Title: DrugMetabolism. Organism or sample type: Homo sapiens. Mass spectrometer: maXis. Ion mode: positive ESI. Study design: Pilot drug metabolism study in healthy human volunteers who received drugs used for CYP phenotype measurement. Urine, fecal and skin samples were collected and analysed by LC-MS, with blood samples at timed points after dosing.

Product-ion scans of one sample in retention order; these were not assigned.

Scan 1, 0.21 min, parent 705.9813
mass/charge    Int.
602.0179       75
644.0123       999
645.0137       112
705.9784       104

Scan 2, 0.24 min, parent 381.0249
mass/charge    Int.
80.9480        213
82.9431        170
112.8941       80
180.8914       42
191.0417       61
196.8686       44
199.9905       212
200.8598       65
203.0202       54
203.0519       999
204.0580       67
206.8919       71
207.0165       83
212.9521       48
254.8172       46
256.0340       41
258.8218       54
262.0821       45
264.8488       92
266.8493       82
269.0507       44
324.0220       44
337.0372       72
352.7940       54
355.0364       42
381.0274       670

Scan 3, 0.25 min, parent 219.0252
mass/charge    Int.
80.9463        84
82.9452        186
90.9758        62
98.9181        70
144.1013       999
145.1063       197
154.9427       76
159.0491       59
160.0317       146
172.9830       89
180.9088       122
190.9488       76
203.0474       127

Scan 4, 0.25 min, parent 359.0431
mass/charge    Int.
80.9480        11
138.0531       27
146.0151       16
175.0418       11
178.0248       11
189.0591       12
199.9903       47
204.0227       35
243.0329       17
246.1098       12
255.0271       28
257.0484       19
269.0468       254
270.0545       14
271.0624       32
287.0538       12
288.0599       15
301.0378       97
313.0441       14
315.0532       19
359.0433       999

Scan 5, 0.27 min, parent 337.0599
mass/charge    Int.
90.9773        11
132.0002       19
134.0144       9
138.0481       16
146.0183       32
156.8764       8
160.0347       30
161.0426       7
164.0256       7
175.0431       6
178.0099       12
182.0385       14
189.0581       11
190.0111       6
203.0409       8
203.0747       60
204.0221       134
217.0511       27
221.0864       15
233.0480       20
235.0641       22
247.0670       45
261.0454       7
265.0639       9
279.0551       84
280.0531       18
291.0516       6
293.0706       13
337.0600       999

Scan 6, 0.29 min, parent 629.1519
mass/charge    Int.
315.0768       101
337.0598       999
338.0624       134
629.1521       64

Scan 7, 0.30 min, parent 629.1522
mass/charge    Int.
315.0789       121
337.0595       999
338.0635       115
629.1519       101

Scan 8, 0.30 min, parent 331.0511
mass/charge    Int.
112.0026       16
124.0021       17
125.9831       16
130.0490       25
133.0321       19
138.0191       16
139.9996       17
143.0294       24
146.0129       18
150.9257       16
162.0466       15
174.0045       15
179.0576       18
198.0172       17
199.0838       22
200.0768       18
203.0498       46
207.0064       16
207.0374       21
208.0086       14
216.7834       15
223.0389       22
225.0535       54
227.0654       16
243.0605       53
251.0490       25
261.0721       16
269.0424       83
269.1061       18
287.0536       89
289.9900       16
305.0654       210
306.0715       28
308.1611       22
320.2662       13
331.0519       999

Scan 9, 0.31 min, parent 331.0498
mass/charge    Int.
80.9475        38
127.9981       35
136.9310       14
164.0011       60
177.0351       28
181.0592       36
182.0089       32
190.0033       20
195.0378       33
198.0138       16
201.0582       43
203.0537       76
206.9021       17
207.0407       59
213.0574       23
220.0710       53
225.0527       92
241.0546       16
243.0603       102
261.0827       28
264.9571       31
269.0490       83
272.0292       31
285.0312       27
287.0493       191
288.0556       19
305.0646       145
306.0750       19
307.8979       30
331.0500       999

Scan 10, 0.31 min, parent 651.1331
mass/charge    Int.
315.0779       999
316.0813       144
359.0421       664
360.0436       77
651.1338       293

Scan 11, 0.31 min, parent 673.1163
mass/charge    Int.
203.0525       71
203.0751       41
255.0285       32
309.0464       31
315.0781       668
316.0773       42
337.0616       768
338.0645       102
359.0424       60
378.9957       40
381.0231       505
382.0223       74
418.9822       103
454.9550       69
460.9665       73
494.9537       45
671.0898       37
673.1170       999

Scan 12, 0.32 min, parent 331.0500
mass/charge    Int.
116.0030       22
121.0105       13
138.0737       15
150.0104       14
156.0317       32
160.0584       13
165.0309       27
180.9060       17
183.0396       13
203.0502       30
205.0301       12
206.0256       16
208.0141       12
211.0664       40
212.0009       15
213.0547       17
217.0464       16
217.0791       16
223.0357       14
225.0088       13
225.0622       13
226.0625       19
241.0712       16
243.0096       13
243.0674       31
244.0671       34
259.0580       17
269.0449       35
271.9597       13
287.0552       149
288.1517       13
289.0596       15
303.2658       17
305.0672       161
306.0704       44
331.0515       999

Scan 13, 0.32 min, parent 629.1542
mass/charge    Int.
315.0779       109
337.0605       999
338.0620       113
629.1503       50

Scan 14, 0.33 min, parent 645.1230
mass/charge    Int.
315.0807       101
353.0307       999
354.0296       149
359.0417       48
371.0340       98
645.1184       193

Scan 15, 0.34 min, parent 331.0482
mass/charge    Int.
135.0044       26
142.9384       36
147.9948       36
148.9574       30
148.9971       22
150.0573       27
150.9685       30
154.0214       20
160.0660       32
162.0526       40
163.0550       29
164.9131       27
184.0189       29
184.9983       40
196.8946       24
197.9879       23
199.0713       44
203.0553       60
213.0364       27
215.0308       26
217.0790       51
225.0571       43
231.0117       23
240.8862       26
243.0603       38
244.0416       32
251.0365       32
261.0763       61
287.0195       30
287.0548       215
288.0482       29
289.0272       31
292.9034       26
305.0661       123
306.0555       27
331.0510       999

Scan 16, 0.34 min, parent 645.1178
mass/charge    Int.
279.8183       56
293.0974       106
309.0349       57
315.0803       46
316.9339       56
327.0539       48
337.0609       91
339.0323       50
348.0011       44
352.0539       41
353.0274       999
354.0320       202
355.0314       107
359.0371       109
371.0415       98
376.0162       87
381.0203       59
396.9868       43
403.0023       48
429.0300       56
430.8840       61
431.0060       78
477.1191       61
486.0940       46
533.9520       63
565.0179       48
581.8412       41
626.9636       43
635.6771       43
642.9453       69
645.1165       213

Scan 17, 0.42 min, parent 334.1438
mass/charge    Int.
146.0184       743
154.0866       717
180.0255       871
202.0668       845
203.0568       461
204.0201       512
204.0557       948
233.0503       410
287.0496       768
292.0228       999

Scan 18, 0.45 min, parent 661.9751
mass/charge    Int.
145.0054       88
203.0530       83
219.0280       45
266.0729       86
281.0059       48
315.0822       172
316.0760       71
376.0152       66
389.9823       45
427.8752       48
428.1214       63
472.9194       66
480.9761       55
522.9659       61
528.0601       78
551.4058       86
604.0827       58
622.0515       240
625.0121       71
628.0538       103
650.7896       40
654.7968       43
659.9879       999
661.9816       66

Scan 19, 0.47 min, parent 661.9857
mass/charge    Int.
203.0483       57
275.0154       81
315.0785       470
353.0280       84
359.0487       62
381.0154       57
439.8408       54
449.0518       62
459.8992       47
501.0316       98
527.0870       79
528.0266       52
531.9193       44
544.8391       84
556.0453       52
569.0274       74
597.7237       69
622.0223       106
659.9886       999

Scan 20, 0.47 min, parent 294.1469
mass/charge    Int.
132.0639       359
160.0590       999
161.0633       67
276.1410       40

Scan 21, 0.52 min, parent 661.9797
mass/charge    Int.
120.0015       68
165.0003       47
203.0484       134
208.8862       97
255.0399       97
294.8648       66
315.0799       47
316.0761       94
374.9982       73
381.0277       58
384.4693       63
480.0015       66
560.1180       60
562.9330       50
566.9297       42
575.7775       58
585.9905       84
600.8392       87
622.0344       66
623.7905       97
659.9813       999
661.9887       131

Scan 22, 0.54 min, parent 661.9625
mass/charge    Int.
315.0419       48
315.0697       51
359.0484       117
368.9979       76
373.9745       79
374.9957       71
376.0088       43
403.0041       43
482.8588       43
503.9924       56
516.9415       58
558.8218       51
561.0375       69
600.7625       46
622.0200       81
659.9905       999

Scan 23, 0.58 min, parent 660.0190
mass/charge    Int.
203.0396       369
216.0065       523
315.0785       999
359.0509       891
360.0000       277
363.8141       292
368.9814       538
394.9536       277
396.9985       600
412.0342       307
422.8916       399
427.9012       338
479.0015       246
496.8752       430
542.1573       553
546.0512       446
618.7156       354
623.6588       415

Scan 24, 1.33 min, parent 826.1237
mass/charge    Int.
83.0198        68
144.0778       94
188.0722       477
190.0756       121
205.0979       262
206.0990       121
216.9217       66
250.0643       50
270.9813       55
336.9496       73
416.9199       94
478.9904       47
504.0468       55
527.7856       52
550.9135       55
578.9869       68
622.0299       999
622.4241       60
622.9385       47
623.0220       126
623.2755       42
624.0074       42
624.0450       84
627.9886       84
639.2635       58
644.0286       150
670.3612       52
673.7391       84
751.9754       47
763.9671       81

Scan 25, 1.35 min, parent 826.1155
mass/charge    Int.
188.0722       105
201.0499       41
205.0984       428
206.0993       73
309.9775       77
339.0518       47
388.9957       68
492.0587       60
519.5641       56
621.1329       75
621.9738       79
622.0297       999
622.1102       47
623.0421       130
636.9722       77
644.0106       210
644.4696       43
656.9101       58
713.9314       58
764.9988       51

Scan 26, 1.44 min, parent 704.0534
mass/charge    Int.
644.0096       999
645.0170       156
645.0575       105

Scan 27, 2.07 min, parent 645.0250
mass/charge    Int.
83.0196        649
197.0162       899
272.8723       600
273.1784       625
278.2598       400
382.4484       874
396.9496       674
398.8865       449
403.9360       500
422.8352       849
447.9059       674
472.6853       999
484.8603       724
499.9222       899
506.7053       674
620.0378       774

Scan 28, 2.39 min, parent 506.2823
mass/charge    Int.
129.0652       96
129.1010       126
147.0758       159
153.0977       136
159.0867       344
160.0870       116
175.0682       235
214.1911       99
225.1088       116
238.1242       152
245.1000       96
245.1695       215
247.1092       96
254.9053       139
271.1649       103
290.1618       96
354.2047       112
367.4086       112
377.2043       155
395.2250       126
402.2937       142
421.2547       119
459.2435       255
459.9201       212
472.7452       132
481.2673       122
481.7597       149
489.7727       119
498.0351       169
501.5320       129
501.8070       182
506.2793       999

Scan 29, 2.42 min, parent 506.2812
mass/charge    Int.
102.0527       78
129.1020       121
130.0635       251
131.0933       74
147.0756       171
159.0873       231
160.0889       80
175.1191       121
176.1164       107
270.1104       72
288.2061       119
296.1378       78
332.7024       78
378.1907       153
387.2094       76
389.2335       76
406.2326       86
406.8996       74
416.2298       80
447.0559       82
462.5117       72
463.2816       82
488.2492       74
488.5888       103
488.9263       88
489.3289       143
496.9370       74
506.2802       999

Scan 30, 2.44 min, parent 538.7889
mass/charge    Int.
158.0897       87
158.1079       124
171.0709       79
177.1004       85
198.9670       96
219.0990       65
271.1854       107
314.6829       116
321.6570       90
336.8812       73
348.8939       71
360.8298       56
372.8580       65
396.2368       113
401.8902       71
402.2054       59
408.1727       68
412.2150       87
413.8789       59
428.5228       93
430.1684       73
436.9002       62
447.2150       45
477.9738       85
479.9595       51
498.0486       99
500.7741       51
501.9583       45
508.3089       93
530.7966       90
535.9569       316
536.1016       133
536.2957       96
536.6290       316
538.7859       999

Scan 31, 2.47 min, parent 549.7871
mass/charge    Int.
85.0203        22
87.0996        38
110.0703       248
111.0759       73
138.0630       22
159.0871       108
165.0707       73
170.0638       25
175.1212       68
195.0793       26
228.0938       44
251.1263       99
271.1732       29
272.0836       23
279.1264       25
296.1498       154
297.1483       37
306.1212       55
316.1371       60
324.1458       84
339.1302       29
341.1866       29
394.9738       27
430.9062       31
462.9751       22
464.9247       28
477.9921       29
478.9457       23
483.2546       25
488.3064       25
499.9935       32
512.9795       32
524.2092       22
526.7927       30
542.2603       29
549.7883       999

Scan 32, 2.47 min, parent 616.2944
mass/charge    Int.
80.9472        457
110.0725       390
187.0669       440
243.1493       542
254.9221       423
269.9305       576
274.9293       999
287.9456       542
290.9313       643
308.9495       525
308.9896       677
311.9510       660
325.9623       406
344.1144       474
351.9531       745
353.9340       390
354.9278       525
371.9597       593
395.9732       423
410.9164       491
411.9763       390
413.9647       372
413.9966       660
414.9716       457
415.9743       491
452.8720       423
455.9760       914
467.6762       694
478.9609       542
501.1122       406
535.9788       610
539.9993       457
558.0198       390
581.2860       508
610.6246       660
610.9546       390

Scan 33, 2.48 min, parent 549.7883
mass/charge    Int.
86.0939        21
110.0690       114
138.0632       26
158.0887       25
168.9796       25
169.0771       64
174.1452       28
175.1177       62
195.0835       36
205.9418       31
206.8757       24
216.0803       22
221.1282       21
224.1022       24
235.1225       28
251.1295       50
256.1059       22
271.1172       28
271.1726       67
273.1140       24
296.1504       134
306.1143       54
324.1410       75
325.1425       36
330.1290       26
357.1425       22
371.2434       22
384.1884       25
385.1388       23
435.1647       22
446.9073       26
472.2503       28
488.2368       26
523.6763       23
538.3272       30
549.7877       999

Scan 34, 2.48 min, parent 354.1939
mass/charge    Int.
120.0790       999
130.1013       121
158.0936       127
159.9893       87
175.1167       288
194.1238       144
195.1113       349
207.1103       94
209.1332       137
210.1198       298
237.1381       148
252.1326       87
254.1545       228
255.1512       111
261.1793       124
263.1416       87
269.1274       104
288.1352       114
292.1207       101
293.0111       319
303.1414       84
321.6684       87
322.1852       432
332.1630       97
345.0007       117
345.0701       90
346.1865       161
347.2043       84

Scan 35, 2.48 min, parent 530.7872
mass/charge    Int.
155.0817       45
175.1163       54
185.1324       52
195.1215       58
270.9821       45
271.0363       39
282.8587       39
290.0282       34
304.1600       33
308.9797       42
314.9901       43
317.1763       66
350.8304       35
354.7075       22
373.0022       26
386.8177       24
388.1755       24
412.9252       28
414.9250       34
419.1747       26
437.0066       46
439.6941       66
440.1991       53
445.8990       28
455.0144       50
466.9676       26
486.2271       37
501.7633       38
505.5490       39
513.2492       47
522.2753       65
522.7747       73
528.9434       41
530.7877       999

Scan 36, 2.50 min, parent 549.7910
mass/charge    Int.
86.0961        101
110.0701       89
111.0726       52
170.0270       55
175.1151       85
216.1138       73
221.0331       75
296.1432       71
314.0840       59
324.1383       69
339.1209       54
388.8519       32
435.1785       32
453.1874       61
459.1031       52
466.8042       44
520.2911       69
529.1094       34
532.9955       54
537.7761       97
548.0504       61
549.7925       999

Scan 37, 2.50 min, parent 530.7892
mass/charge    Int.
152.0665       63
173.0948       65
176.1089       79
185.0915       83
253.1653       46
274.1218       51
286.1797       65
314.9893       39
317.0007       49
354.9763       56
371.1710       90
378.8745       44
392.8803       88
410.8523       46
412.8871       60
419.0100       97
419.0676       79
434.2129       79
460.2187       114
490.9627       39
498.7156       79
501.2602       86
512.9730       56
522.2704       81
530.7858       999

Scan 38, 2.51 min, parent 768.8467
mass/charge    Int.
141.0645       77
173.0466       70
175.0806       95
187.0675       93
209.0552       72
244.1013       132
252.0943       72
256.1198       81
258.0735       79
286.1032       98
296.1560       91
331.1211       109
404.1561       102
443.1658       72
445.2589       109
537.7716       72
559.2148       67
559.7405       79
574.2906       128
586.2090       81
616.7805       86
632.2080       70
645.3367       151
646.3285       88
655.9720       91
675.7981       70
698.2667       67
706.3135       79
724.3763       84
743.2405       79
743.4625       74
758.4175       202
759.4279       144
760.8547       93
766.0571       88
768.8523       999

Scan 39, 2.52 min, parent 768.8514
mass/charge    Int.
145.0593       67
175.1133       48
176.1171       46
185.0617       91
187.0687       100
201.0829       50
230.0734       58
252.1301       71
274.1013       180
302.0993       110
313.1130       51
388.2111       47
389.1305       47
414.1609       64
419.1249       48
421.1907       48
432.1565       48
445.2487       103
446.2493       73
460.1582       85
482.1644       51
540.0327       54
614.7752       51
634.2006       47
645.3412       214
646.3351       87
666.8116       57
675.8320       87
676.3152       64
676.3765       81
702.6956       47
710.3583       51
730.9265       67
758.4164       194
759.8557       83
768.8497       999

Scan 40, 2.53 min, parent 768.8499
mass/charge    Int.
82.9249        82
129.0995       112
145.0462       82
175.1138       191
187.0539       132
187.9310       102
226.9462       119
240.1412       119
274.0963       191
289.9539       89
372.1851       89
393.1639       82
396.1441       82
445.2409       115
522.9159       86
539.2251       102
548.2068       155
560.9414       99
594.6429       112
632.8354       99
644.0131       317
644.9828       112
645.3271       313
646.3248       89
673.8160       89
675.8257       105
688.2631       86
693.7613       122
694.2991       112
717.8198       99
734.2619       92
751.3411       102
758.4152       221
759.3955       89
759.8511       139
768.8517       999
